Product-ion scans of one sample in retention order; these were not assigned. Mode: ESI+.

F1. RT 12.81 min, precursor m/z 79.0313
ProductMz = 63.9979 61.0108 62.0187 62.9901
I = 1.000 0.329 0.082 0.035

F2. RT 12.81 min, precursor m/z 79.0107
ProductMz = 63.9979 61.0108 62.0187 62.9901
I = 1.000 0.342 0.084 0.037

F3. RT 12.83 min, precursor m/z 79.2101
ProductMz = 63.9979 61.0109 62.0187 62.9901
I = 1.000 0.335 0.082 0.037

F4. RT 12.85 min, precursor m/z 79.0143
ProductMz = 63.9979 61.0109 62.0187 62.9901
I = 1.000 0.346 0.085 0.038

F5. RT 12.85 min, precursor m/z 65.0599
ProductMz = 63.0067 58.8785
I = 1.000 0.973

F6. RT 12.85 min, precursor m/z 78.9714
ProductMz = 63.9979 61.0109 62.0187 62.9901
I = 1.000 0.356 0.084 0.036

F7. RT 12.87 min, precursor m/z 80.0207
ProductMz = 80.0245 80.0217 63.9979 65.0012 64.9975 62.0142 62.0104 63.0220 63.0181 62.9901
I = 1.000 0.375 0.356 0.294 0.234 0.219 0.081 0.049 0.019 0.012

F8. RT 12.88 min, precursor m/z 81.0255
ProductMz = 65.9937 63.0066 64.0145 64.9859
I = 1.000 0.367 0.088 0.037

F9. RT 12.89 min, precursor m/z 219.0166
ProductMz = 159.0134 144.9978 173.0291 219.0170 130.9821 61.0109 176.9699 116.9664 205.0011
I = 1.000 0.279 0.138 0.118 0.082 0.026 0.025 0.025 0.024

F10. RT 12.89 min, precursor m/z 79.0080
ProductMz = 63.9979 61.0109 62.0187 62.9901
I = 1.000 0.339 0.082 0.037

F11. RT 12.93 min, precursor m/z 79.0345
ProductMz = 63.9979 61.0109 62.0187 62.9901
I = 1.000 0.347 0.082 0.036

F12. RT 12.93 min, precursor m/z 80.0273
ProductMz = 80.0245 63.9979 65.0011 64.9975 62.0142 62.0104 63.0220 63.0181 62.9901 53.0388
I = 1.000 0.348 0.290 0.225 0.211 0.082 0.049 0.017 0.012 0.008

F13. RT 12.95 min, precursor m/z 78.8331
ProductMz = 63.9979 61.0109 62.0187 62.9901
I = 1.000 0.328 0.081 0.036

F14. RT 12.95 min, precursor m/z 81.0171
ProductMz = 81.0171 65.9937 63.0067 64.0145 64.9859
I = 1.000 0.604 0.216 0.051 0.023

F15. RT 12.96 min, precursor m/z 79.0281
ProductMz = 63.9979 61.0109 62.0187 62.9901
I = 1.000 0.343 0.082 0.035

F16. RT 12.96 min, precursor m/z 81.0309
ProductMz = 65.9937 63.0067 64.0145 64.9859
I = 1.000 0.358 0.085 0.036

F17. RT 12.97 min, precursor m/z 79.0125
ProductMz = 63.9979 61.0108 62.0187 62.9901
I = 1.000 0.342 0.084 0.035

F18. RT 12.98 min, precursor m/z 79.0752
ProductMz = 63.9979 61.0109 62.0187 62.9901
I = 1.000 0.342 0.080 0.035

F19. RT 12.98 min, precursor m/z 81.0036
ProductMz = 65.9937 63.0067 64.0145 64.9859
I = 1.000 0.357 0.082 0.037

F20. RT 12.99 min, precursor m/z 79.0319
ProductMz = 63.9979 61.0109 62.0187 62.9901
I = 1.000 0.343 0.083 0.035

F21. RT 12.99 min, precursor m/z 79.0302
ProductMz = 63.9979 61.0109 62.0187 62.9901
I = 1.000 0.341 0.083 0.033

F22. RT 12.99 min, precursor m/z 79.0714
ProductMz = 63.9979 61.0109 62.0187 62.9901
I = 1.000 0.345 0.079 0.038

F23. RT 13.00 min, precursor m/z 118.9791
ProductMz = 91.0544 117.0701 104.9635 79.0544
I = 1.000 0.036 0.034 0.029

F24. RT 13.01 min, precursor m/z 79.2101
ProductMz = 63.9979 61.0109 62.0187 62.9901
I = 1.000 0.340 0.084 0.032

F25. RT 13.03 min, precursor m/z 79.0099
ProductMz = 63.9979 61.0109 62.0187 62.9901
I = 1.000 0.342 0.085 0.038

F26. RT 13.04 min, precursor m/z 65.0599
ProductMz = 60.4555
I = 1.000

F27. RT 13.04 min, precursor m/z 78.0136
ProductMz = 62.9901 63.9979 78.0135 61.0109 62.0187
I = 1.000 0.363 0.323 0.162 0.028

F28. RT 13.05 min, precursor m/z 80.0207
ProductMz = 80.0246 80.0217 63.9979 65.0012 64.9975 62.0142 62.0104 63.0220 63.0181 62.9901
I = 1.000 0.383 0.345 0.293 0.235 0.214 0.079 0.047 0.018 0.012

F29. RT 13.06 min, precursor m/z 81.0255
ProductMz = 65.9937 63.0066 64.0145 64.9859
I = 1.000 0.350 0.082 0.037

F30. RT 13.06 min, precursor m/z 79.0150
ProductMz = 63.9979 61.0109 62.0187 62.9901
I = 1.000 0.338 0.081 0.036

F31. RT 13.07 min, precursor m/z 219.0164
ProductMz = 159.0134 144.9977 173.0291 219.0169 130.9820 116.9663 205.0010 61.0109 176.9700
I = 1.000 0.270 0.130 0.120 0.075 0.026 0.025 0.021 0.020

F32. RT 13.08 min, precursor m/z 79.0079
ProductMz = 63.9979 61.0108 62.0187 62.9901
I = 1.000 0.338 0.082 0.036

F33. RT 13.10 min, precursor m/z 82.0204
ProductMz = 82.0205 65.9937 66.9971 64.0100 65.0178 64.9859 62.0142 80.0577
I = 1.000 0.327 0.257 0.206 0.043 0.011 0.008 0.008

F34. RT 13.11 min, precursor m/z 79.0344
ProductMz = 63.9979 61.0109 62.0187 62.9901
I = 1.000 0.342 0.082 0.034

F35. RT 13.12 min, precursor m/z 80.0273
ProductMz = 80.0245 63.9979 65.0011 64.9974 62.0141 62.0103 63.0220 63.0181 62.9901
I = 1.000 0.357 0.299 0.234 0.220 0.083 0.049 0.018 0.013

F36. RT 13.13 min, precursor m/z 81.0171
ProductMz = 81.0171 65.9937 63.0066 64.0145 64.9859
I = 1.000 0.605 0.219 0.051 0.022

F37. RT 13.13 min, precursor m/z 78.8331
ProductMz = 63.9979 61.0108 62.0187 62.9901
I = 1.000 0.337 0.082 0.037

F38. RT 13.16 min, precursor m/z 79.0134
ProductMz = 63.9979 61.0109 62.0187 62.9901
I = 1.000 0.339 0.085 0.035

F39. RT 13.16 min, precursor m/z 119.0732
ProductMz = 91.0544 119.0732 117.0701 79.0544 104.9636
I = 1.000 0.262 0.031 0.026 0.023

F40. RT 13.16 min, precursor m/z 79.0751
ProductMz = 63.9979 61.0109 62.0187 62.9901
I = 1.000 0.338 0.083 0.036

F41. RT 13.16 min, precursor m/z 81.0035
ProductMz = 65.9937 63.0066 64.0145 64.9859
I = 1.000 0.365 0.084 0.037

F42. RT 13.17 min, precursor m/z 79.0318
ProductMz = 63.9979 61.0108 62.0187 62.9901
I = 1.000 0.339 0.084 0.037

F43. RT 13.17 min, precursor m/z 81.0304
ProductMz = 65.9937 63.0067 64.0145 64.9859
I = 1.000 0.351 0.080 0.036

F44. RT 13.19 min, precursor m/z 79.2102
ProductMz = 63.9979 61.0108 62.0187 62.9901
I = 1.000 0.331 0.084 0.034

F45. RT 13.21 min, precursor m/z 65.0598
ProductMz = 52.3661 56.5689 54.4957
I = 1.000 0.966 0.924

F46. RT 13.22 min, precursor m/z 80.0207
ProductMz = 80.0245 80.0218 63.9979 65.0011 64.9975 62.0142 62.0104 63.0220 63.0181 62.9901
I = 1.000 0.371 0.349 0.284 0.231 0.212 0.080 0.049 0.018 0.011

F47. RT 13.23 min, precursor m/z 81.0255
ProductMz = 65.9937 63.0066 64.0145 64.9859
I = 1.000 0.359 0.085 0.038

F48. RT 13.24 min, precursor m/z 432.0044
ProductMz = 348.0195 320.0245 388.0145 334.0401 316.0295 406.0251 360.0193 378.0302 271.0867 319.0168
I = 1.000 0.554 0.419 0.399 0.265 0.248 0.148 0.118 0.094 0.078

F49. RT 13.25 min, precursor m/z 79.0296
ProductMz = 63.9979 61.0109 62.0187 62.9901
I = 1.000 0.345 0.086 0.035

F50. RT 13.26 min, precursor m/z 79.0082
ProductMz = 63.9979 61.0108 62.0187 62.9901
I = 1.000 0.336 0.083 0.035

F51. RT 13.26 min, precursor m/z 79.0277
ProductMz = 63.9979 61.0109 62.0187 62.9901
I = 1.000 0.334 0.082 0.037

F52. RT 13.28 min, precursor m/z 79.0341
ProductMz = 63.9979 61.0109 62.0187 62.9901
I = 1.000 0.339 0.085 0.035

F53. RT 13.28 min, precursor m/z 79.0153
ProductMz = 63.9979 61.0109 62.0187 62.9901
I = 1.000 0.330 0.082 0.035

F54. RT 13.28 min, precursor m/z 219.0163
ProductMz = 159.0134 144.9977 173.0291 219.0170 130.9821 116.9663 61.0109 205.0010 176.9697
I = 1.000 0.271 0.139 0.117 0.071 0.031 0.026 0.025 0.024

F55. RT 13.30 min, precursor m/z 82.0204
ProductMz = 82.0205 65.9937 66.9971 64.0100 65.0178 64.9859 62.0142 80.0577
I = 1.000 0.315 0.276 0.209 0.045 0.010 0.009 0.006

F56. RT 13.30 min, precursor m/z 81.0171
ProductMz = 81.0171 65.9937 63.0066 64.0145 64.9859
I = 1.000 0.590 0.212 0.051 0.022

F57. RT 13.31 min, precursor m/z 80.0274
ProductMz = 80.0245 63.9979 65.0012 64.9974 62.0142 62.0103 63.0220 63.0181 62.9901 53.0389
I = 1.000 0.353 0.295 0.235 0.218 0.082 0.049 0.019 0.013 0.008

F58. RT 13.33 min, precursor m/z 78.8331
ProductMz = 63.9979 61.0108 62.0187 62.9901
I = 1.000 0.334 0.086 0.037

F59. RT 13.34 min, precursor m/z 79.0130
ProductMz = 63.9979 61.0109 62.0187 62.9901
I = 1.000 0.345 0.086 0.036

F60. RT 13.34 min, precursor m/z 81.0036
ProductMz = 65.9937 63.0066 64.0145 64.9859
I = 1.000 0.366 0.087 0.037

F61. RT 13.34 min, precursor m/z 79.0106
ProductMz = 63.9979 61.0109 62.0187 62.9901
I = 1.000 0.342 0.086 0.034

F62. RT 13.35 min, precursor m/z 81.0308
ProductMz = 65.9937 63.0066 64.0145 64.9859
I = 1.000 0.361 0.088 0.034

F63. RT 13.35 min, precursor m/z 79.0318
ProductMz = 63.9979 61.0108 62.0187 62.9901
I = 1.000 0.339 0.081 0.035

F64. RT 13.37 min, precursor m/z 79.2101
ProductMz = 63.9979 61.0108 62.0187 62.9901
I = 1.000 0.337 0.082 0.033

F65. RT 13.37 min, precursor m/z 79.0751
ProductMz = 63.9979 61.0108 62.0187 62.9901
I = 1.000 0.347 0.085 0.035

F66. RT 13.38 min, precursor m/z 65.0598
ProductMz = 51.9886 55.1627 58.0348 52.9116
I = 1.000 0.897 0.814 0.811

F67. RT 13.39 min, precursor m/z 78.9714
ProductMz = 63.9979 61.0108 62.0186 62.9901
I = 1.000 0.341 0.083 0.036

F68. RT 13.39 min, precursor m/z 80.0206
ProductMz = 80.0245 80.0217 63.9979 65.0011 64.9974 62.0141 62.0103 63.0220 63.0181 62.9901
I = 1.000 0.372 0.346 0.290 0.225 0.213 0.081 0.050 0.018 0.011

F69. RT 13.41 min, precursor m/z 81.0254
ProductMz = 65.9937 63.0066 64.0145 64.9859
I = 1.000 0.359 0.085 0.039

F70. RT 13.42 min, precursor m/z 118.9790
ProductMz = 91.0544 117.0701 104.9635 79.0543 90.9480
I = 1.000 0.033 0.027 0.027 0.022

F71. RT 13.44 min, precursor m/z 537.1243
ProductMz = 137.0461 155.0121 251.0777 269.0438 97.0286 115.0391 69.0337 405.0819
I = 1.000 0.659 0.286 0.244 0.049 0.034 0.029 0.026

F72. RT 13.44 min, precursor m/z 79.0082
ProductMz = 63.9979 61.0108 62.0187 62.9901
I = 1.000 0.340 0.083 0.035

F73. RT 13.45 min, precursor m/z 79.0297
ProductMz = 63.9979 61.0109 62.0187 62.9901
I = 1.000 0.340 0.083 0.034

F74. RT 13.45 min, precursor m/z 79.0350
ProductMz = 63.9979 61.0108 62.0187 62.9901
I = 1.000 0.341 0.084 0.039

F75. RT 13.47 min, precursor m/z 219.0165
ProductMz = 159.0134 144.9977 173.0291 219.0168 130.9821 159.1169 116.9664 205.0012 176.9696 173.0962
I = 1.000 0.257 0.147 0.115 0.080 0.027 0.025 0.023 0.022 0.022

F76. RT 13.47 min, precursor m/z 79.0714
ProductMz = 63.9979 61.0108 62.0187 62.9901
I = 1.000 0.336 0.080 0.033

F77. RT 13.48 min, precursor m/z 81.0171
ProductMz = 81.0171 65.9937 63.0066 64.0144 64.9859
I = 1.000 0.591 0.208 0.047 0.021

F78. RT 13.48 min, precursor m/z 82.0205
ProductMz = 82.0205 65.9937 66.9971 64.0100 65.0178 64.9859 62.0142 80.0577
I = 1.000 0.320 0.260 0.209 0.042 0.010 0.008 0.008

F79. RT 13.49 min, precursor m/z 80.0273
ProductMz = 80.0245 63.9979 65.0011 64.9975 62.0141 62.0103 63.0220 63.0181 62.9901 53.0388
I = 1.000 0.341 0.287 0.223 0.209 0.077 0.047 0.018 0.012 0.009

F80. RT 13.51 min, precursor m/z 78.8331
ProductMz = 63.9979 61.0108 62.0187 62.9901
I = 1.000 0.342 0.088 0.037

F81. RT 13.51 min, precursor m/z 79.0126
ProductMz = 63.9979 61.0108 62.0186 62.9901
I = 1.000 0.329 0.085 0.035

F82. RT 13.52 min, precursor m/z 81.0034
ProductMz = 65.9937 63.0066 64.0144 64.9859
I = 1.000 0.360 0.087 0.037

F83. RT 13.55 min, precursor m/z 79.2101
ProductMz = 63.9979 61.0108 62.0186 62.9901
I = 1.000 0.338 0.086 0.036

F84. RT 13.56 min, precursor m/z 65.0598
ProductMz = 55.5035
I = 1.000

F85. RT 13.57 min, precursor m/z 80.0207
ProductMz = 80.0245 80.0218 63.9979 65.0011 64.9974 62.0141 62.0103 63.0220 63.0181 62.9901
I = 1.000 0.371 0.334 0.277 0.224 0.210 0.080 0.048 0.017 0.011

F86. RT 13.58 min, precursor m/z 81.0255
ProductMz = 65.9937 63.0066 64.0145 64.9859
I = 1.000 0.365 0.085 0.036

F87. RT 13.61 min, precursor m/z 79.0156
ProductMz = 63.9979 61.0109 62.0187 62.9901
I = 1.000 0.347 0.082 0.034

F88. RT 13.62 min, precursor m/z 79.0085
ProductMz = 63.9979 61.0108 62.0187 62.9901
I = 1.000 0.344 0.087 0.038

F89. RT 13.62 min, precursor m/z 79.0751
ProductMz = 63.9979 61.0109 62.0187 62.9901
I = 1.000 0.342 0.081 0.036

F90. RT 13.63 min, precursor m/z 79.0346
ProductMz = 63.9979 61.0109 62.0187 62.9901
I = 1.000 0.333 0.085 0.031

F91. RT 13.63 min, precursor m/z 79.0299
ProductMz = 63.9979 61.0109 62.0187 62.9901
I = 1.000 0.338 0.083 0.036

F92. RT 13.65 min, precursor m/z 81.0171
ProductMz = 81.0171 65.9937 63.0066 64.0145 64.9859
I = 1.000 0.580 0.209 0.051 0.021

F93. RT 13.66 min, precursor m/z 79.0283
ProductMz = 63.9979 61.0108 62.0187 62.9901
I = 1.000 0.340 0.084 0.034

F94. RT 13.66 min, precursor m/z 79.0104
ProductMz = 63.9979 61.0109 62.0187 62.9901
I = 1.000 0.331 0.080 0.035

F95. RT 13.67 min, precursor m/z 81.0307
ProductMz = 65.9937 63.0066 64.0145 64.9859
I = 1.000 0.359 0.086 0.037

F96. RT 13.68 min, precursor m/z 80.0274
ProductMz = 80.0245 63.9979 65.0011 64.9975 62.0141 62.0103 63.0220 63.0181 62.9901 53.0388
I = 1.000 0.346 0.292 0.229 0.209 0.080 0.051 0.018 0.011 0.008

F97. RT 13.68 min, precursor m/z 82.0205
ProductMz = 82.0205 65.9937 66.9971 64.0100 65.0178 64.9859 80.0577 62.0142
I = 1.000 0.311 0.279 0.205 0.046 0.010 0.009 0.008

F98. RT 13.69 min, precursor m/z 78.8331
ProductMz = 63.9979 61.0108 62.0187 62.9901
I = 1.000 0.341 0.085 0.036

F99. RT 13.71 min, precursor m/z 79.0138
ProductMz = 63.9979 61.0109 62.0187 62.9901
I = 1.000 0.334 0.083 0.035

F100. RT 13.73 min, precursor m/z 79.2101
ProductMz = 63.9979 61.0108 62.0186 62.9901
I = 1.000 0.348 0.082 0.037

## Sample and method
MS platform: Q Exactive HF
This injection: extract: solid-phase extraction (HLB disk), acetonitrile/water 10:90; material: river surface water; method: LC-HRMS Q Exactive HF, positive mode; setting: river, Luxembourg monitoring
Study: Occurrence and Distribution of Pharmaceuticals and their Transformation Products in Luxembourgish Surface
